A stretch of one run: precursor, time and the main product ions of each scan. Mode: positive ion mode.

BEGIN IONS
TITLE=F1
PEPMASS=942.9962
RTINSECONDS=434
204.086 180
274.089 152
292.099 200
366.138 999
367.147 131
520.510 179
521.507 101
570.213 99
657.236 421
658.229 200
731.262 106
824.031 108
844.616 107
928.704 116
END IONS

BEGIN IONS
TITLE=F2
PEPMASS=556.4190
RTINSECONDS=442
83.085 38
102.091 146
121.100 46
123.117 142
145.052 33
179.097 31
255.230 464
312.287 999
313.289 271
338.301 80
387.669 35
404.784 31
497.295 53
556.420 244
END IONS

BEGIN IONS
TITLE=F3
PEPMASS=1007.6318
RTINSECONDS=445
184.071 63
341.301 280
421.273 57
464.314 143
465.312 61
482.322 999
483.326 261
484.337 57
524.370 880
525.375 265
526.294 140
526.378 41
527.283 30
530.324 31
END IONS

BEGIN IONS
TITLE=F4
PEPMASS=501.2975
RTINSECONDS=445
120.965 27
164.009 20
195.006 32
341.303 118
359.198 24
361.266 39
443.250 79
461.262 999
462.265 49
495.228 31
501.293 20
END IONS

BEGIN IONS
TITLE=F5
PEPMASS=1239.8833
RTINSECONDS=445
184.073 313
341.303 27
366.135 39
464.314 45
482.322 102
483.329 70
504.308 40
524.373 37
754.546 28
758.569 999
759.570 590
760.581 588
761.587 167
762.599 105
END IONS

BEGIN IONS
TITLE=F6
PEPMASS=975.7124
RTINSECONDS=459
104.108 53
264.267 35
448.316 26
466.328 132
467.328 35
508.375 221
509.378 87
510.284 38
510.390 999
511.396 298
512.396 45
630.613 60
631.618 36
END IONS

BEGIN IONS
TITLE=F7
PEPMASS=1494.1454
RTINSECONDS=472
184.073 278
734.568 201
744.592 999
745.591 487
746.592 540
760.576 221
766.580 244
770.608 811
771.604 375
1490.174 232
1491.156 231
1492.146 501
1492.240 179
1494.145 644
END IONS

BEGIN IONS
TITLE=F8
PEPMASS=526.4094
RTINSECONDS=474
102.091 128
109.103 21
115.037 40
123.117 163
124.120 44
184.071 41
255.232 460
256.236 87
312.289 999
313.291 248
314.291 23
338.302 23
341.302 28
526.407 66
END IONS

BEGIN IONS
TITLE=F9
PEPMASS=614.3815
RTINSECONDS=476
138.055 804
139.058 133
168.066 680
186.076 343
204.085 408
264.268 999
265.270 179
282.280 116
366.144 103
367.137 93
502.491 237
503.511 86
520.509 710
521.502 135
END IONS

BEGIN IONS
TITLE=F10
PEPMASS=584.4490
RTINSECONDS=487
84.080 54
101.025 54
102.089 175
123.118 90
145.050 71
193.080 64
251.109 61
283.261 252
300.289 127
340.320 999
341.322 271
366.339 55
525.341 54
584.444 167
END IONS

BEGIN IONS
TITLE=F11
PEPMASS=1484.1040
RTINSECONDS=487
184.076 165
732.561 237
734.564 764
735.577 242
736.580 145
744.593 198
758.567 699
759.568 384
760.580 999
761.585 443
762.592 288
784.582 108
1480.173 100
1481.166 96
END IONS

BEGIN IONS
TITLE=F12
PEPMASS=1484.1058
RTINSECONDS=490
184.074 148
366.143 92
734.568 593
735.575 272
744.592 95
758.566 753
759.572 291
760.583 999
761.585 374
762.587 123
782.562 90
784.587 102
786.599 112
1480.153 101
END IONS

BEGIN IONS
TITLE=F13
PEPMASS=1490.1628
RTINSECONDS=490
184.073 643
734.574 653
735.572 372
744.588 933
745.599 413
746.593 335
758.560 553
759.581 431
760.582 999
761.586 752
762.593 437
766.569 341
788.600 333
1488.159 422
END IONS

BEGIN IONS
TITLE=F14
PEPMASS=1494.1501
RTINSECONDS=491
184.073 362
734.566 280
744.587 999
745.590 320
746.591 164
758.561 237
759.574 146
760.591 224
761.587 202
770.605 341
771.608 183
772.625 141
1492.127 504
1494.156 769
END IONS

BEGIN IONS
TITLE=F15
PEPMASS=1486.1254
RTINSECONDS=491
184.072 184
366.137 116
734.565 415
735.568 308
736.578 82
744.595 86
758.569 677
759.566 258
760.584 999
761.585 479
762.596 112
784.589 110
786.593 103
788.612 103
END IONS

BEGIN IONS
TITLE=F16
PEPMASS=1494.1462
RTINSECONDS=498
184.073 426
744.586 720
745.589 373
746.594 114
758.565 177
760.579 272
761.577 142
766.578 129
770.607 269
771.602 109
772.613 173
1490.164 127
1492.134 579
1494.151 999
END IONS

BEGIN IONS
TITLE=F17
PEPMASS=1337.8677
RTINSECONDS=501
204.085 110
366.139 999
367.140 102
528.200 74
529.193 34
630.607 29
690.238 33
758.576 36
780.546 45
784.595 39
786.605 40
806.573 31
810.593 35
1319.865 41
END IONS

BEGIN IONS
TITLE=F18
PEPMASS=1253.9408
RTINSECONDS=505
184.074 201
758.569 661
759.575 264
760.586 999
761.589 396
762.591 157
766.574 57
767.573 57
770.599 76
784.581 42
788.606 49
806.555 43
808.580 52
1251.746 44
END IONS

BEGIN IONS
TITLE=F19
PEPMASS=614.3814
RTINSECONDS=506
138.055 999
139.056 57
168.066 590
186.073 277
204.085 434
264.268 698
265.273 149
366.140 150
490.495 64
502.494 127
503.503 59
520.511 520
521.512 168
522.521 65
END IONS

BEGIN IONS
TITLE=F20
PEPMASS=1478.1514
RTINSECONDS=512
184.072 171
732.549 191
734.569 598
735.562 149
744.591 163
758.566 329
759.566 179
760.581 521
761.562 138
774.628 154
776.652 132
782.552 180
1476.143 351
1478.155 999
END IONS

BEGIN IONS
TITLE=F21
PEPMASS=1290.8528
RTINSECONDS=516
184.072 261
756.548 74
757.554 53
758.569 666
759.570 272
760.583 999
761.586 366
762.599 125
763.599 50
END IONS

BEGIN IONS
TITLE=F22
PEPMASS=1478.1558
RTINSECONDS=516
184.074 366
719.570 144
726.540 160
734.563 619
735.573 394
752.560 131
758.561 635
759.574 134
760.587 547
774.602 183
774.644 285
788.615 207
1476.140 448
1478.158 999
END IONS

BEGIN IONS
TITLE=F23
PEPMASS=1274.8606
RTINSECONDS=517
184.074 315
740.559 110
742.580 58
744.594 999
745.593 351
746.603 135
748.612 97
752.539 35
758.569 54
760.568 37
762.568 31
784.579 44
786.607 57
787.591 34
END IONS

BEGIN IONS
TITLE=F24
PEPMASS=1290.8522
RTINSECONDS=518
184.073 477
734.575 89
744.596 78
756.547 86
758.569 710
759.563 183
760.580 999
761.585 642
762.583 166
762.640 147
773.629 94
782.563 102
783.567 133
806.576 83
END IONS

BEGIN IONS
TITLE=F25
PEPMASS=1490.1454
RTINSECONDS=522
184.074 395
734.566 387
744.587 357
758.566 512
759.576 304
760.580 999
761.586 452
762.592 308
784.579 238
785.572 294
786.600 769
787.597 361
788.615 520
1488.168 251
END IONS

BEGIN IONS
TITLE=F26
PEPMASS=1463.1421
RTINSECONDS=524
184.073 363
717.590 145
718.570 386
719.600 159
734.572 520
735.572 239
744.577 203
758.568 694
759.579 427
760.579 999
761.588 561
762.592 426
766.548 106
798.634 110
END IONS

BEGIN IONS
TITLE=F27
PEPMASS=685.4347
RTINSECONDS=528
125.001 129
125.131 62
137.058 87
181.083 54
184.072 330
197.087 71
237.067 72
237.105 55
251.161 55
439.225 57
553.393 83
608.385 83
609.391 77
685.433 999
END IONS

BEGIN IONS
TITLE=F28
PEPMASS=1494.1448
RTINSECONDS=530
184.073 764
605.547 302
735.577 327
744.586 999
745.594 487
746.601 392
760.578 449
761.586 357
766.579 346
786.604 305
788.616 661
789.617 394
1492.135 813
1494.150 976
END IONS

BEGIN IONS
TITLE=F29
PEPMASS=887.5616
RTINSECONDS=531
109.101 123
123.082 97
184.073 812
269.225 80
283.017 125
325.160 88
339.288 106
341.303 381
625.513 105
627.531 851
628.540 367
629.548 999
630.551 209
757.466 74
END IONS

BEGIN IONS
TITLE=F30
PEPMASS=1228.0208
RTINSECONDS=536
184.075 518
185.074 97
366.136 280
703.577 81
758.565 743
759.565 291
760.577 999
761.583 425
762.601 295
782.567 105
787.610 93
807.565 114
808.583 90
810.592 84
END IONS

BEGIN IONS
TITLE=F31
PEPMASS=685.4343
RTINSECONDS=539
184.074 77
185.044 41
195.101 39
221.112 33
249.111 34
367.215 32
441.370 37
483.867 47
552.331 39
553.327 38
609.378 30
623.392 42
665.467 40
685.435 999
END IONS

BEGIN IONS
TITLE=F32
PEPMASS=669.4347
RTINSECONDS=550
138.054 203
141.128 76
168.066 245
184.072 999
204.084 338
251.155 84
252.263 76
264.269 246
366.146 141
367.161 127
600.598 92
630.612 162
631.616 184
667.528 188
END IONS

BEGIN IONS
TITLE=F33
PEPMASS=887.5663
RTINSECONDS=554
135.087 95
184.072 999
264.272 86
269.259 85
339.294 119
341.306 150
342.302 134
608.399 89
625.526 87
627.532 398
628.536 265
629.546 377
630.546 145
630.581 104
END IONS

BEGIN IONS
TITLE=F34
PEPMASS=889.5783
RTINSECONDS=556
164.987 123
184.074 999
185.079 107
267.261 108
283.017 211
341.300 413
342.311 125
361.269 105
627.530 522
628.538 298
629.546 625
630.543 192
631.556 107
886.627 100
END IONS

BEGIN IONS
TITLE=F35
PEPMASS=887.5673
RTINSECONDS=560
184.073 999
184.141 61
215.150 65
341.297 75
530.492 61
625.546 60
626.532 86
627.534 359
627.683 78
628.518 81
629.540 192
629.797 63
630.547 122
885.759 92
END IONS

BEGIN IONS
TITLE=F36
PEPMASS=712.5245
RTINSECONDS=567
86.098 24
125.000 25
146.980 136
184.073 999
185.071 55
337.277 37
339.286 55
350.247 28
507.481 44
542.488 72
653.458 133
654.450 36
655.458 26
666.487 95
END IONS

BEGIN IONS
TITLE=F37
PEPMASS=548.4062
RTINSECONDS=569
142.026 25
154.158 29
155.008 88
376.394 999
377.397 288
378.397 42
394.401 269
394.448 24
395.401 49
474.372 116
475.367 24
530.395 71
531.393 34
548.405 208
END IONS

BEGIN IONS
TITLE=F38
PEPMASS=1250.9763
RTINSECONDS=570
184.072 660
185.076 117
339.288 49
493.313 51
702.538 132
702.599 51
703.569 999
704.573 449
705.580 137
706.580 52
725.547 55
760.630 61
806.564 84
832.580 80
END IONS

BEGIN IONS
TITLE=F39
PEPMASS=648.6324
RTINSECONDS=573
116.029 69
159.078 53
177.087 55
184.078 47
227.094 64
252.284 66
253.272 48
254.274 55
264.268 999
265.269 135
282.280 434
288.232 81
331.341 46
630.616 57
END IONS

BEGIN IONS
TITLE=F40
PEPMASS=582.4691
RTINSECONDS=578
102.111 58
123.116 76
133.047 53
243.117 62
299.145 64
311.297 122
312.306 78
368.350 999
368.420 65
369.351 230
370.356 56
393.185 55
394.371 71
582.471 121
END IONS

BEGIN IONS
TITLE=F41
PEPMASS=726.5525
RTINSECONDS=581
146.981 150
184.073 266
337.273 165
339.288 592
361.275 155
363.290 195
390.276 107
542.490 852
543.491 381
587.537 152
666.479 999
667.488 342
668.486 140
726.556 186
END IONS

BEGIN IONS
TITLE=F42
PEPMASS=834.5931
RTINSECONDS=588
184.073 999
185.078 71
236.236 186
264.267 303
265.271 77
282.276 59
474.466 126
475.467 53
492.475 560
493.478 208
816.579 104
817.577 72
832.580 72
834.592 105
END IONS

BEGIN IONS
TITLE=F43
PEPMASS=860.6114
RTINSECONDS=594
184.073 999
185.075 140
250.253 43
262.251 211
263.256 56
500.478 40
518.490 278
519.496 107
520.507 43
521.518 39
801.538 37
842.615 54
857.719 80
860.608 63
END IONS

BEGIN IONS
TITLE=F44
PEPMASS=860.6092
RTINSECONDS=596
184.073 999
185.075 145
262.253 346
263.259 115
264.267 70
500.484 99
518.489 494
519.498 200
520.497 58
842.588 87
843.606 49
857.710 60
858.648 46
860.611 94
END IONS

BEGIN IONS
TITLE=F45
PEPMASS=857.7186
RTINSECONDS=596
184.073 999
185.076 128
186.078 39
262.253 119
500.484 39
518.493 131
519.487 25
842.591 46
853.691 34
854.697 69
855.691 32
857.724 59
END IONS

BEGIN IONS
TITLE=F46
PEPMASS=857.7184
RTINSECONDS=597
184.073 999
185.077 71
186.076 28
262.251 112
263.254 22
280.265 24
500.479 33
518.491 115
842.590 48
854.696 57
855.701 36
857.724 27
END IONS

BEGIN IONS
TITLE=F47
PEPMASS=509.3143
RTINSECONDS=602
83.051 96
111.079 79
123.140 80
207.178 79
211.059 93
214.926 77
235.123 56
261.149 68
281.140 85
283.260 56
340.366 77
366.294 55
368.346 57
509.313 999
END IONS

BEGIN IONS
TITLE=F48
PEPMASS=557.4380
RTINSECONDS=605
98.065 99
151.073 63
195.095 69
197.077 100
224.068 61
269.133 72
311.297 200
397.230 96
485.410 78
490.378 70
499.441 73
502.222 63
512.338 63
557.435 999
END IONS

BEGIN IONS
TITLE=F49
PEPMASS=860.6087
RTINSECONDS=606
146.982 68
184.073 999
185.074 114
262.251 59
264.268 82
518.486 162
519.488 95
520.507 95
675.549 67
799.519 118
801.532 73
857.702 62
858.597 131
860.607 129
END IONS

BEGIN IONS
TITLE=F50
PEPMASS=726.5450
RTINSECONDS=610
184.074 822
337.271 465
339.287 999
340.289 117
390.275 159
542.490 501
543.498 201
585.522 280
586.526 140
587.541 155
666.481 506
667.485 218
681.487 190
726.549 118
END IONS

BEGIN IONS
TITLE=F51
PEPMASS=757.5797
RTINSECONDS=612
184.073 999
185.076 61
337.271 24
363.287 21
613.548 37
614.559 25
615.573 21
754.568 35
END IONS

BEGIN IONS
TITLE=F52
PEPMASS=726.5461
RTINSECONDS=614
184.073 675
185.076 210
337.272 372
339.288 999
340.292 137
390.279 163
542.493 343
543.493 240
585.519 284
586.531 166
666.482 524
667.497 141
681.483 167
724.524 129
END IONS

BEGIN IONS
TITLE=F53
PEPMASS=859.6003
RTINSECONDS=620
146.981 30
184.072 999
185.075 98
186.073 20
520.514 21
675.537 89
676.545 44
677.529 21
799.524 78
800.525 33
801.535 68
856.715 73
857.714 62
859.598 111
END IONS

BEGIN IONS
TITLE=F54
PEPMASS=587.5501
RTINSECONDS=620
99.046 77
141.050 59
164.073 71
166.064 89
197.086 106
204.111 80
227.200 91
291.228 59
299.158 58
410.195 65
527.405 68
529.424 59
543.410 89
587.545 999
END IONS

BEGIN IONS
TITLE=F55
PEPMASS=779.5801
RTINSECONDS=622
184.073 999
185.076 136
361.271 434
362.280 123
363.294 94
385.276 175
389.305 253
420.326 101
637.558 179
639.567 172
723.496 91
775.641 223
776.650 150
777.594 124
END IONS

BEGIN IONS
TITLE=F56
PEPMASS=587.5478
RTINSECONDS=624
104.104 33
139.073 44
184.075 34
195.094 38
263.244 38
346.213 48
445.343 37
471.363 35
515.379 35
527.429 38
529.353 65
585.440 53
585.482 74
587.546 999
END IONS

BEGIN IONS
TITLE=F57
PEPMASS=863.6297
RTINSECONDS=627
86.087 109
146.980 113
184.072 999
185.074 173
264.264 121
351.136 77
520.513 220
538.540 78
676.533 79
794.598 74
800.519 101
805.575 71
860.604 186
863.640 90
END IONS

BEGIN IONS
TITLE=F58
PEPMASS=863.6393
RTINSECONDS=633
98.984 50
146.981 69
184.073 999
520.507 84
603.525 62
656.630 51
794.610 92
795.604 86
800.540 59
801.531 57
859.595 105
860.613 87
861.605 52
863.650 111
END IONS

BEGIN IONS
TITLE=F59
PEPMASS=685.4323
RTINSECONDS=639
109.099 105
184.070 267
205.079 77
250.258 148
316.271 114
325.251 97
326.172 98
335.288 92
338.278 91
399.275 84
440.191 89
646.641 131
683.677 100
685.432 999
END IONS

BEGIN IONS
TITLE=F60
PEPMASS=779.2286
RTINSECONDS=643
184.073 999
355.067 215
361.274 178
371.100 408
372.101 170
373.099 138
389.308 123
420.323 120
429.089 143
445.116 162
503.102 112
723.493 117
775.633 314
776.558 123
END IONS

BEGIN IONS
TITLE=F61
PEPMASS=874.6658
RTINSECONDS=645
146.979 23
184.073 999
185.075 60
669.620 28
813.568 38
815.596 92
816.583 38
817.606 47
819.627 29
871.636 37
872.657 59
874.670 131
END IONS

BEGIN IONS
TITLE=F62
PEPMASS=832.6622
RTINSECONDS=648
86.096 36
146.982 69
184.073 999
185.077 115
361.273 69
649.511 28
651.540 84
652.540 43
773.518 66
775.531 98
776.542 52
776.600 54
830.583 32
832.663 501
END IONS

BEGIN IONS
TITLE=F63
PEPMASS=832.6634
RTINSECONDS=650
146.983 135
184.073 999
184.125 40
185.077 48
649.515 72
651.525 126
652.593 54
773.501 72
774.507 51
775.527 111
776.579 55
830.586 45
830.683 44
832.661 551
END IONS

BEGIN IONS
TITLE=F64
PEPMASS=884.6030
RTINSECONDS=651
184.072 999
185.073 157
186.077 39
186.104 41
235.130 39
339.283 44
437.144 45
540.514 39
701.553 64
880.703 90
881.709 49
882.483 39
882.736 108
884.600 787
END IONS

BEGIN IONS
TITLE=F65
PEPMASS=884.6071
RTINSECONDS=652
184.073 444
185.077 70
186.075 32
199.152 31
218.087 44
225.152 46
264.278 29
557.561 29
744.519 31
749.675 32
880.711 53
881.685 30
882.600 29
884.603 999
END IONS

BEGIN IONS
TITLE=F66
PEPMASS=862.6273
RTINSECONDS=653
184.073 313
252.267 89
264.268 968
265.273 121
282.277 107
502.499 150
503.505 71
520.508 999
521.510 354
522.521 90
844.612 201
845.623 58
846.620 56
862.637 99
END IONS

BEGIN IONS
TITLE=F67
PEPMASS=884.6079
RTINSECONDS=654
146.979 12
184.073 206
185.075 47
186.079 11
303.153 12
342.298 15
559.242 11
679.570 12
880.718 33
881.706 20
881.756 14
882.633 11
882.716 11
884.605 999
END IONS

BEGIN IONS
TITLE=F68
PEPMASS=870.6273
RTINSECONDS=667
86.098 70
165.182 58
184.071 999
185.076 46
237.113 45
266.140 53
310.281 45
497.212 45
521.506 47
545.445 47
769.624 47
809.544 85
868.612 60
870.635 217
END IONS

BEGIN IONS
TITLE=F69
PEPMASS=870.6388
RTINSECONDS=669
86.097 59
146.980 68
184.072 999
207.133 57
253.102 59
264.256 66
539.540 57
675.574 56
676.282 58
810.567 66
811.556 81
850.650 58
868.610 78
868.702 67
END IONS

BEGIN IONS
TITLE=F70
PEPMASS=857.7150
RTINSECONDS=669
184.073 999
185.075 58
264.266 377
282.279 43
490.501 20
502.497 94
520.507 405
521.509 21
844.616 60
853.677 33
854.702 42
855.695 53
857.718 23
END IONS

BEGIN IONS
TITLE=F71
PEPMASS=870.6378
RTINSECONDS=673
145.098 57
184.073 999
209.081 54
237.107 51
362.216 50
522.512 64
809.545 61
811.550 102
812.602 50
813.572 95
815.583 127
815.620 88
816.589 61
868.648 71
END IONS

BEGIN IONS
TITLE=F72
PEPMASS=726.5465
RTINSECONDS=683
95.089 133
164.010 191
184.074 999
185.078 154
186.081 228
337.274 503
338.278 296
339.290 585
390.281 198
542.502 230
585.523 155
666.485 152
681.485 265
724.513 138
END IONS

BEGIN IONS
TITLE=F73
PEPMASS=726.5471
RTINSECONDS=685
146.984 194
164.009 230
184.072 934
185.080 292
337.272 999
339.286 663
340.293 200
390.278 165
441.242 153
542.488 280
585.516 178
666.483 235
681.484 250
724.535 213
END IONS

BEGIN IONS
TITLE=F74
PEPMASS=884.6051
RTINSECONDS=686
184.074 140
185.072 34
186.077 18
209.090 14
235.060 13
265.044 19
294.021 15
330.166 16
379.240 13
467.214 13
528.521 16
827.569 13
880.703 18
884.605 999
END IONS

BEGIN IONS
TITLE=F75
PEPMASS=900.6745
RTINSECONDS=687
146.982 239
184.073 999
695.631 117
707.490 131
715.592 107
718.613 212
742.573 148
764.590 101
839.584 199
840.588 129
841.615 192
842.612 148
898.675 202
900.677 682
END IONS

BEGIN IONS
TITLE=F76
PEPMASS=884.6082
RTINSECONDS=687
184.073 293
283.017 26
311.142 21
421.108 24
701.543 27
746.587 21
767.595 30
816.578 36
820.599 21
880.715 24
881.692 24
882.595 24
882.731 33
884.608 999
END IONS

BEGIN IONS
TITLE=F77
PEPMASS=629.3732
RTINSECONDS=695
148.067 50
149.127 51
169.042 67
180.100 56
181.091 48
224.247 50
264.263 80
265.270 80
269.135 56
282.283 53
293.136 70
305.202 55
627.521 176
629.371 999
END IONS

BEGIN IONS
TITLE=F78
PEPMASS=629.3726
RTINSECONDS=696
155.068 78
181.084 101
195.095 83
197.114 83
214.045 88
223.096 106
254.135 82
264.268 219
300.071 83
318.253 85
369.150 80
381.184 83
627.531 78
629.371 999
END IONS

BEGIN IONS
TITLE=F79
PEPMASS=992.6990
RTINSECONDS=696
184.074 74
237.116 44
297.142 44
374.316 46
382.181 43
520.502 80
540.527 64
766.558 72
774.573 46
792.580 96
804.531 50
808.585 45
858.641 52
992.701 999
END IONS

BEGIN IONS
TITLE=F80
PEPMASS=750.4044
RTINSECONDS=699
184.073 999
185.077 115
186.078 21
709.378 148
710.384 93
711.378 91
712.377 22
746.597 49
747.605 55
END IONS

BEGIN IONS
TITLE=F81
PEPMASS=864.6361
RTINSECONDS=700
184.073 400
252.268 117
264.269 873
265.270 204
284.289 206
504.509 114
520.504 485
521.511 266
522.521 999
523.527 394
540.534 673
541.535 272
844.619 108
845.611 132
END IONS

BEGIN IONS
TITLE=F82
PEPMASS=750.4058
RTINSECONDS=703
184.073 999
185.075 97
186.076 27
709.380 427
710.381 203
711.380 207
712.380 68
746.599 24
747.604 34
END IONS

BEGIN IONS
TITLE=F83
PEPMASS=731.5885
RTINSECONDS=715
121.094 39
184.073 999
185.075 78
337.269 102
338.276 57
339.288 243
340.289 68
341.289 47
390.271 44
392.291 54
587.543 39
588.551 57
589.551 55
591.566 42
END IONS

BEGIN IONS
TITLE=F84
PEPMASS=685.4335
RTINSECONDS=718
123.079 61
193.093 48
197.083 35
225.113 37
275.147 44
381.181 50
382.151 37
397.210 50
435.250 36
497.270 39
552.330 47
666.459 46
683.530 80
685.434 999
END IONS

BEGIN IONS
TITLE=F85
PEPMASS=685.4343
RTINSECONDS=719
122.096 31
184.072 34
207.054 33
209.114 27
226.224 28
269.138 27
339.132 28
377.195 29
451.305 28
496.264 28
553.331 37
554.433 47
683.360 43
685.435 999
END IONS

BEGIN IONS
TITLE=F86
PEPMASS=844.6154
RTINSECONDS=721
86.097 68
146.980 54
146.998 44
184.072 999
637.558 85
714.669 45
783.526 155
784.546 79
785.543 214
786.550 71
789.574 57
841.647 45
842.596 126
844.617 377
END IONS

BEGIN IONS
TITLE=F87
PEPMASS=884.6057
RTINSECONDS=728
95.086 88
184.072 999
185.077 183
525.422 99
612.546 90
657.613 83
684.505 90
742.580 86
759.523 81
816.598 117
822.625 124
880.722 81
882.720 118
884.602 902
END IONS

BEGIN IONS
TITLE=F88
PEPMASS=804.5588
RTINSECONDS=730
86.097 34
146.981 149
184.073 999
185.074 63
361.274 71
603.522 29
621.481 93
625.516 95
745.496 66
746.498 29
749.509 141
800.641 35
802.572 43
804.555 53
END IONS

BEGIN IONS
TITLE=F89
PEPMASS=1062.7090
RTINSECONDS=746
630.914 100
742.552 116
756.546 113
766.564 142
767.610 108
768.573 141
782.564 146
792.596 196
808.576 234
816.577 159
817.583 98
994.718 999
995.712 332
996.716 202
END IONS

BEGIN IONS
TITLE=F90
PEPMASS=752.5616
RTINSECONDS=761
146.982 94
184.073 999
185.074 91
217.159 65
313.288 75
361.277 86
389.306 381
441.246 89
611.535 89
694.514 96
697.474 115
707.503 68
748.607 79
750.546 109
END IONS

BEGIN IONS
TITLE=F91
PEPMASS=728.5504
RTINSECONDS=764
146.981 60
184.074 999
184.110 34
337.273 184
338.277 46
339.284 92
340.292 70
390.277 64
523.475 55
542.489 77
545.456 102
666.492 81
667.482 44
725.518 56
END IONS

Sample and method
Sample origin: Homo sapiens
Mass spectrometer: maXis
Sample: extract: ethyl acetate and methanol; clinical group: cystic fibrosis; method: Bruker maXis Impact II, C18 reversed-phase LC-MS/MS; material: sputum
Dataset: Longitudinal CF Sputum Samples
MassIVE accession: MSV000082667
